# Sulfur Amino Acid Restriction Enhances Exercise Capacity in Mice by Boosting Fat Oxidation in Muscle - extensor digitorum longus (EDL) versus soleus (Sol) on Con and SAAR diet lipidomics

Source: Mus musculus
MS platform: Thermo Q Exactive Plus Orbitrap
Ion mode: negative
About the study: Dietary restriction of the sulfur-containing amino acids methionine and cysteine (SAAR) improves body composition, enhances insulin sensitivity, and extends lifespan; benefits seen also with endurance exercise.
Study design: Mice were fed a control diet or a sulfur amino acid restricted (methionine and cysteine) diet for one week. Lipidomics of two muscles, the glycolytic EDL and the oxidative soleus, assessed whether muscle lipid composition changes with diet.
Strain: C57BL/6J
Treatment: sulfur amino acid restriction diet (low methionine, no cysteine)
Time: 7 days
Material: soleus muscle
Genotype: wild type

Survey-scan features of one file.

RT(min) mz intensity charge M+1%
13.77 688.493 9.2e4 - -
13.77 898.490 8.0e4 - -
13.77 781.547 7.5e4 - -
13.77 533.421 6.5e4 - -
13.77 433.208 3.6e4 - -
13.79 522.358 1.4e5 1 34
13.79 949.549 1.3e5 - -
13.79 914.591 9.7e4 1 68
13.79 283.415 6.2e4 - -
13.79 295.155 6.0e4 - -
13.79 956.848 5.6e4 - -
13.79 251.129 4.0e4 - -
13.81 671.586 1.2e5 1 46
13.81 932.563 1.2e5 - -
13.81 721.644 1.2e5 - -
13.81 298.943 9.0e4 - -
13.81 467.447 7.7e4 - -
13.81 726.671 6.5e4 - -
13.81 283.119 5.8e4 - -
13.81 789.635 5.8e4 - -
13.81 253.145 5.7e4 - -
13.81 894.585 5.7e4 - -
13.81 255.362 5.0e4 - -
13.81 691.962 4.7e4 - -
13.81 407.281 4.2e4 - -
13.84 786.302 2.0e5 1 34
13.84 725.640 1.4e5 - -
13.84 550.528 1.3e5 - -
13.84 341.270 1.2e5 - -
13.84 857.595 1.1e5 1 57
13.84 774.508 9.0e4 - -
13.84 744.269 7.1e4 - -
13.84 760.292 6.7e4 - -
13.84 660.554 6.1e4 - -
13.84 736.211 5.8e4 - -
13.84 387.202 5.5e4 - -
13.84 803.617 5.4e4 - -
13.84 229.969 5.3e4 - -
13.84 801.672 5.2e4 - -
13.84 270.216 5.1e4 - -
